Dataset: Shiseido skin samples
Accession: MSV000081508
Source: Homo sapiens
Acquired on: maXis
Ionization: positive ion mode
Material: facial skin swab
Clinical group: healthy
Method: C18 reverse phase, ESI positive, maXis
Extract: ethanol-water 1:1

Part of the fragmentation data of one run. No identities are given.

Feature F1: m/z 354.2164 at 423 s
strong (>30%): 354.2153
medium (5-30%): 111.1082 129.0714 204.0880 215.0297 219.0570 221.0626 226.0874 235.0956 237.0633 245.2327 249.0607 264.0809 283.2688 300.7216 301.1832 325.2032 327.2138

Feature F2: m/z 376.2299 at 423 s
strong (>30%): 204.0819 376.2330
medium (5-30%): 109.1006 135.0821 175.0262 182.0746 193.0372 235.0998 248.1070 257.1232 263.0823 263.1477 283.2739 295.1799 322.1566 337.8647
weak (<5%): 207.0529 233.2213

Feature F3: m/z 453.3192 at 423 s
strong (>30%): 453.3186
medium (5-30%): 193.9570 217.0338 314.8383 341.0899 403.2122 415.3231 431.2502 449.9808
weak (<5%): 199.1300 320.8024 324.2286 373.2515 395.0272 416.6514 420.9008 450.2113 451.8155

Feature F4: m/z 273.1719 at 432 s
strong (>30%): 154.0575 273.1736
medium (5-30%): 132.0405 175.0320 193.0350 219.0495 237.0592 251.1632 263.0814
weak (<5%): 95.0876 109.1015 145.0205 156.0521 163.0243 190.0472 212.1321 251.2359 263.1439

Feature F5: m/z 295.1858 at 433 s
strong (>30%): 176.0701 295.1846
medium (5-30%): 154.0569 178.0669 189.0405 207.0561 219.0532 220.0535 263.0817 271.0429 283.2650
weak (<5%): 131.0037 167.0694 175.0301 181.0461 267.0734 273.1407 281.0971

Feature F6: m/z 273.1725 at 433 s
strong (>30%): 154.0562 273.1717
medium (5-30%): 132.0474 193.0403 219.0574 251.1569 263.0829
weak (<5%): 95.0874 96.0897 141.0473 153.9407 156.1582 163.0278 183.0368 212.0686 237.0603 251.2077 264.0854

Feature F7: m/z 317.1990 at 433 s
strong (>30%): 198.0829 317.1989
medium (5-30%): 237.0635 263.0786 283.2619 307.1029
weak (<5%): 145.0223 157.9273 167.0622 176.0684 177.0741 189.0421 189.0748 207.0541 219.0554 233.0732 284.2689 308.1129

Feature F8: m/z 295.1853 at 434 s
strong (>30%): 176.0697 295.1848
medium (5-30%): 237.0648 263.0791 283.2618
weak (<5%): 145.0185 154.0557 167.0623 175.0262 177.0719 201.0377 219.0559 251.0813 264.0824 265.0866 271.0516 284.2646 289.0890

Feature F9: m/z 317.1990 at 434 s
strong (>30%): 198.0829 317.1981
medium (5-30%): 176.0700 189.0768 263.0806 283.2636 284.2655 307.1077
weak (<5%): 132.0431 154.0582 167.0618 175.0281 219.0525 237.0619 281.0858 281.1551 289.0948 308.1107

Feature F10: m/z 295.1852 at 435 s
strong (>30%): 176.0709 295.1850
medium (5-30%): 193.0402 207.0507 219.0534 263.0798 283.2650
weak (<5%): 154.0537 157.0160 163.0366 175.0314 177.0734 178.0635 189.0431 237.0741 251.0793 264.0777 284.2627

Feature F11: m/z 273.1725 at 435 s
strong (>30%): 154.0568 273.1715
medium (5-30%): 132.0452 175.0272 219.0535 237.0647 251.1581 263.0789
weak (<5%): 141.0502 143.0480 163.0660 181.0400 193.0416 207.0584 238.0714 251.0766 260.1659 264.0824

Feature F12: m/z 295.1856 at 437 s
strong (>30%): 176.0699 295.1837
medium (5-30%): 237.0631 263.0794 273.1684 283.2622
weak (<5%): 145.0519 154.0587 167.0646 175.0605 177.0710 181.0422 193.0379 201.0468 219.0523 245.0655 281.0885 284.2674

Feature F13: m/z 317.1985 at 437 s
strong (>30%): 317.1982
medium (5-30%): 176.0722 198.0827 219.0541 263.0803 283.2636 284.2693 307.1057
weak (<5%): 95.0882 154.0560 167.0631 168.0732 189.0456 189.0773 207.0541 231.0604 273.1682 281.0897

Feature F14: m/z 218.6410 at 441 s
strong (>30%): 207.1334 217.1066
medium (5-30%): 93.0721 131.0024 132.9942 149.0147 151.1346 161.0598 167.0271 207.2480
weak (<5%): 121.0974 167.1480 190.1239

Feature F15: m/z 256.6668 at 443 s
strong (>30%): 205.0348 223.0500 236.1557 245.1560 254.1644
medium (5-30%): 97.0954 103.0239 121.0353 126.0515 130.9991 151.0185 167.0186 224.0612 236.1074 236.2586 241.8178 244.0397 246.0779

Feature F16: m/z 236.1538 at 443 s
strong (>30%): 131.0003 149.0152 205.0365 208.9240 221.1525 223.0494
medium (5-30%): 112.9908 135.9717 154.8951 163.0202 167.0347 193.0405 205.0602 220.1879 223.0818 225.1494

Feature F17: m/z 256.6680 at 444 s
strong (>30%): 205.0451 223.0504 236.1474 245.1567
medium (5-30%): 121.1045 135.0008 153.1652 167.0243 168.0089 177.1075 189.0659 215.0079 226.1099 235.0151 237.1570 239.1508 246.1642 254.1711

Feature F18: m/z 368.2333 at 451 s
strong (>30%): 368.2291
medium (5-30%): 174.0708 182.0701 202.9596 219.0550 226.0995 235.1015 241.0689 287.0203 307.0962 311.2950 315.2002 321.1206 324.3412 337.1138 366.4254
weak (<5%): 196.0876 320.8618

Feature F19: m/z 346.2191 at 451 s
strong (>30%): 346.2175
medium (5-30%): 81.0789 182.1949 182.2280 196.0859 199.0256 213.0869 265.1279 269.2614 289.0881 293.1065 308.9035 311.2894 312.7170 324.1202 324.2041 327.1986 335.0972

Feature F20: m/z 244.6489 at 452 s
strong (>30%): 201.0809 215.1264 217.1285 224.1453 229.1136 233.1370 237.0999
medium (5-30%): 155.1385 157.0374 228.2337 230.1137

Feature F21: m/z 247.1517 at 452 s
strong (>30%): 127.1126 219.0877 233.1410 237.0992
medium (5-30%): 95.0879 124.0875 137.1318 149.0099 150.0109 155.1424 167.0219 168.0240 173.0249 189.1086 201.0763 205.0337 211.1021 229.1109

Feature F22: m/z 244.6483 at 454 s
strong (>30%): 119.0013 149.0112 200.1209 224.1284 229.1106 230.1085 233.1402 237.1016 242.1463
medium (5-30%): 207.0656

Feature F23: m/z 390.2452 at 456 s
strong (>30%): 390.2467
medium (5-30%): 157.1231 170.9944 182.0674 189.0601 199.0238 204.0822 206.0788 219.1300 226.0975 257.1086 263.9194 283.2650 287.1238 300.6934 303.9097 311.2924 347.2155

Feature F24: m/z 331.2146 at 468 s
strong (>30%): 198.0864 331.2124
medium (5-30%): 307.1108 308.1072 311.2899 312.3085 326.7600
weak (<5%): 135.0921 156.0536 159.0712 176.0672 189.0446 219.0576 239.2300 241.0571 251.0783 306.8651 314.2879

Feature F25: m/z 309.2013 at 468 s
strong (>30%): 176.0689 309.2008
medium (5-30%): 132.0431 133.1218 145.0177 154.0573 167.0653 189.0455 287.1832 287.6901 289.1104 307.1056 307.1609
weak (<5%): 131.0039 193.0373 205.1211 219.0459 263.0803

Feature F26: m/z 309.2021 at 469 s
strong (>30%): 176.0698 309.2017
medium (5-30%): 145.0233 154.0526 162.0240 167.0603 176.0305 177.0699 193.0408 219.0528 251.0814 263.0621 263.0837 264.0899 273.2636 293.2907 307.1082 307.1535

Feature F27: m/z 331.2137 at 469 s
strong (>30%): 331.2143
medium (5-30%): 153.0487 198.0800 199.0928 207.0568 208.0616 219.0538 263.0840 307.1125 311.2914
weak (<5%): 149.0583 217.0813 227.0625 251.0923 253.2095 264.0831 308.1072 309.1094

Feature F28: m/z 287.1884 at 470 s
strong (>30%): 154.0566 263.0818 287.1871
medium (5-30%): 101.0213 101.9985 132.0417 145.0159 171.0486 193.0140 207.0538 211.0439 216.8574 219.0543 237.0706 237.0917 252.8845 258.9138 281.0854

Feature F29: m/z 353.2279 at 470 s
strong (>30%): 353.2272
medium (5-30%): 189.0790 211.0888 220.0973 263.0870 289.2070 307.1064 311.2954 312.2950 333.1141 351.1242
weak (<5%): 154.0623 207.0462 219.0723 240.9215 245.0679 251.0794 308.1096

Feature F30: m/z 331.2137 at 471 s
strong (>30%): 198.0814 331.2123
medium (5-30%): 87.0801 100.9923 154.0644 168.0618 176.0687 189.0449 189.0784 190.0805 233.0660 263.0775 307.1028 311.2898 312.2952 329.1848
weak (<5%): 137.1299 243.1646

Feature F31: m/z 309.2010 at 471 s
strong (>30%): 176.0708 309.2028
medium (5-30%): 109.1070 219.0535 238.0702 263.0764 307.1034
weak (<5%): 81.0683 107.0857 118.9998 171.0399 177.0634 177.1653 205.0368 233.0718 237.0665 264.0767 291.3196

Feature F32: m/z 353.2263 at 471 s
strong (>30%): 311.2954 353.2248
medium (5-30%): 134.0853 147.0780 163.0229 167.0648 220.0958 221.0856 245.0719 263.0892 264.0862 307.1084 331.3054 351.1317
weak (<5%): 189.0386 278.9088 312.2965 312.3499

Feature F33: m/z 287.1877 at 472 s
strong (>30%): 132.0439 154.0582 265.1725 287.1880
medium (5-30%): 95.0793 128.9882 141.0517 153.0486 163.0247 173.1543 175.0233 207.0499 219.0532 222.9013 263.0798 264.0561 264.0778 281.0888

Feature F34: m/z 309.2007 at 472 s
strong (>30%): 176.0729 309.2007
medium (5-30%): 132.0461 154.0583 167.0294 167.0652 173.0127 175.0333 219.0532 263.0777 307.1017
weak (<5%): 145.0388 151.0497 181.0388 188.0654 221.0673 225.0622 287.6869

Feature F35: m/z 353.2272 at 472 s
strong (>30%): 353.2250
medium (5-30%): 111.1173 167.0593 175.0977 176.0720 189.0566 211.0940 219.0496 220.1005 245.0684 260.0876 263.2432 307.1103 311.2921 338.8654 351.1378 351.1794 351.3139

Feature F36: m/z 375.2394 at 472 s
strong (>30%): 375.2413
medium (5-30%): 187.0235 189.0399 195.1210 226.9496 289.0878 308.9116 311.2955 312.3007 331.2102 373.2177

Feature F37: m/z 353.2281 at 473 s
strong (>30%): 189.0753 353.2293
medium (5-30%): 117.0663 123.0826 165.1056 167.0654 189.0506 198.0888 211.0961 215.0721 219.0536 220.9259 240.9129 281.0935 307.1009 311.3062 312.2958 313.2880

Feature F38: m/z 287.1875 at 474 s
strong (>30%): 154.0590 193.0377 287.1882
medium (5-30%): 97.0650 132.0405 155.9599 175.0237 219.0458 220.9741 240.9150 263.0755 285.1339

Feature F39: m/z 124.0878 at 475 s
strong (>30%): 124.0867
medium (5-30%): 123.0919 123.1116 124.0595 124.1352

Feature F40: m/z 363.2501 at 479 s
strong (>30%): 158.9737 195.1036 251.1270 278.9000 300.8799 347.2277 350.2607 361.1833 361.2203 361.2711
medium (5-30%): 319.2003

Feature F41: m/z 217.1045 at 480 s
strong (>30%): 217.1051
medium (5-30%): 200.9254
weak (<5%): 201.0683

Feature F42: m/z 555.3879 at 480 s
strong (>30%): 555.3873
medium (5-30%): 553.3754
weak (<5%): 114.0637 119.0855 177.1113 271.1572 271.1828 287.1569 309.2739 437.2343 440.7982 517.8456 520.7267 521.3892 521.9426 534.3041 536.3007 536.7785

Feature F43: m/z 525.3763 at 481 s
strong (>30%): 525.3828
medium (5-30%): 131.0660 171.1401 230.1192 281.0903 312.3045 333.8131 337.1060 360.2481 459.1959 468.3582 497.0984 507.4576 509.3641 522.3162 522.5978 522.8062 523.3985

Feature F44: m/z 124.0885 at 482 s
strong (>30%): 124.0869
medium (5-30%): 107.0597

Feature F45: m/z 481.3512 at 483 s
strong (>30%): 481.3516
medium (5-30%): 127.0776 245.2293
weak (<5%): 80.9475 82.9447 162.8754 195.1205 235.2050 317.1796 328.1884 345.9522 355.2597 433.3087 438.8520 459.2534 460.7794 461.7863 477.2759

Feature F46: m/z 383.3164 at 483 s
strong (>30%): 383.3128
medium (5-30%): 155.1370 187.0190 240.0654 249.2513 271.2239 278.9054 341.2367 342.1979 360.3335 365.0352 365.3090

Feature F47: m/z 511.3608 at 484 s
strong (>30%): 511.3603
weak (<5%): 97.1039 246.9283 250.9100 283.2571 287.2690 292.8690 309.2870 334.1958 344.2189 422.2718 446.8611 453.3329 485.7607 491.3790 504.6987 509.3405 509.3893

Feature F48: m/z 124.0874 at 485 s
strong (>30%): 124.0871
weak (<5%): 88.9556

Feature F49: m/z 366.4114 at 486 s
strong (>30%): 366.4088
medium (5-30%): 250.8667 272.8666 364.3839
weak (<5%): 352.2531

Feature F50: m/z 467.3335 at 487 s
strong (>30%): 467.3337
weak (<5%): 143.0869 179.1864 240.9021 302.8806 340.2621 349.3564 360.8384 393.2932 407.3157 423.3284 424.3217 426.3816 450.4020 462.8403 465.3780

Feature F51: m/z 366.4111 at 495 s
strong (>30%): 366.4112
medium (5-30%): 300.8964 347.1327
weak (<5%): 95.0862 118.9884 124.0532 262.8716 265.2561 279.2673 282.8683

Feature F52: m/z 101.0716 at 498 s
strong (>30%): 101.0717
medium (5-30%): 99.5366

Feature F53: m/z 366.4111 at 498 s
strong (>30%): 366.4080
medium (5-30%): 185.9874 262.8345 300.8878 301.8915
weak (<5%): 139.0237 250.2401 314.2002 321.1252 364.3215 364.3987

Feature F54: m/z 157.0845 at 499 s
strong (>30%): 95.0878 157.0835
medium (5-30%): 123.0832

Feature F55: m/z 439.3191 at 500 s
strong (>30%): 437.2347 439.3162
medium (5-30%): 324.8659
weak (<5%): 147.1528 398.7987 437.1828

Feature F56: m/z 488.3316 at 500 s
strong (>30%): 103.0758 233.1146 240.9245 271.1507 473.3314 485.3560 488.3382
medium (5-30%): 305.1315 311.2955 339.2949 411.8656 417.2520 421.3184 440.8259 446.8137 452.8379 486.3537 486.7663

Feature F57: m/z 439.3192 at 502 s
strong (>30%): 278.2379 285.0533 304.9877 305.1475 307.2939 410.8347 437.2284 437.2943 437.7141
medium (5-30%): 190.9048 300.8853 301.1199 375.1953 414.3005 437.5253

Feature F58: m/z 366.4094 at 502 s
strong (>30%): 366.4103
medium (5-30%): 184.8879 262.8636 300.8885 321.1267
weak (<5%): 364.3789

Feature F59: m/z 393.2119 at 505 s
strong (>30%): 393.2094
medium (5-30%): 80.9482 91.0538 111.1178 132.9849 145.0944 159.1178 173.1361 187.1592 235.2469 279.9025 289.2818 353.2841 372.8861 391.3488 391.3854
weak (<5%): 167.1584 337.8800

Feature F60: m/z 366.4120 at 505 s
strong (>30%): 366.4091
medium (5-30%): 159.1152 227.0025 228.1798 229.1603 300.8886 346.3126 364.3782
weak (<5%): 175.1461 187.1475 199.1131 228.1419 233.8720 259.2505 271.0579 279.2061 301.8857 349.3149

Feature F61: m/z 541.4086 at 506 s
strong (>30%): 541.4077
medium (5-30%): 159.1035 171.1364 179.1264 186.9974 188.1135 217.1087 227.1274 253.0393 398.3023 400.2870 420.8197 504.6763 521.2250 535.6388 538.3047 538.8782 539.3732

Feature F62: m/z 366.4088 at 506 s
strong (>30%): 366.4080
medium (5-30%): 190.1625 209.1316 212.1566 277.1007 300.8882 364.3875
weak (<5%): 97.1012 133.1006 137.1367 193.1593 197.1311 199.1380 205.0623 241.1922 242.1643 332.8071 347.2820

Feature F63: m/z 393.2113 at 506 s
strong (>30%): 393.2068
medium (5-30%): 149.0266 247.2303
weak (<5%): 137.1735

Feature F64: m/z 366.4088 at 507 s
strong (>30%): 366.4103
medium (5-30%): 158.0319 172.1248 173.0876 300.8839
weak (<5%): 111.1219 119.0867 147.1168 184.8799 208.8796 222.9041 243.0927 277.1892 292.0919 324.1504 348.2770

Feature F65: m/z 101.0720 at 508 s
strong (>30%): 101.0716
medium (5-30%): 100.9310 101.2348

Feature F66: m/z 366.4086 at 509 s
strong (>30%): 366.4104
medium (5-30%): 110.0766 111.1187 158.1134 306.1176 318.8695 348.9095 350.8121
weak (<5%): 299.1219 301.9781 360.9760 363.7701 364.3948

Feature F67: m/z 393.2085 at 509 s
strong (>30%): 393.2068
weak (<5%): 331.3407

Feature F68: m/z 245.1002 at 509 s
strong (>30%): 245.1000
medium (5-30%): 162.0748 200.8559 206.1355 238.9092 239.1115

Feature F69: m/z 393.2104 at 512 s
strong (>30%): 393.2094
medium (5-30%): 217.1953 346.7900 349.3368
weak (<5%): 209.8251

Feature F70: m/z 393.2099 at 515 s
strong (>30%): 393.2106
medium (5-30%): 119.0925 175.1294 258.9600 336.8618 341.0509
weak (<5%): 158.8083 188.9058 262.8717 282.1363 358.8310 388.3119 391.2552

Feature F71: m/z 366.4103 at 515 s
strong (>30%): 366.4102
medium (5-30%): 101.0628 285.1098 296.0367
weak (<5%): 185.8900 282.8288 298.8864 300.8837 350.0745 364.3988

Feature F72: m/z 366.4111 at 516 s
strong (>30%): 366.4106
medium (5-30%): 184.8867 221.8322 244.1828 276.2218 300.8835 320.8227
weak (<5%): 261.8781 320.9090 324.2082 357.0516

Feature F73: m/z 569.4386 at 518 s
strong (>30%): 569.4343
medium (5-30%): 188.1018 256.9738 281.2938 283.2844 310.3085 311.2998 328.3561 393.8374 425.3208 437.3196 460.8109 493.7408 538.0051 552.5181 566.5598 567.3344 567.4391

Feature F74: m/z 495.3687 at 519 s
strong (>30%): 190.9048 267.1389 271.1580 284.8111 365.8213 387.2431 394.2567 427.1651 440.8292 452.3570 457.3321 484.3227 492.3251 493.3338 493.3750
medium (5-30%): 493.7639
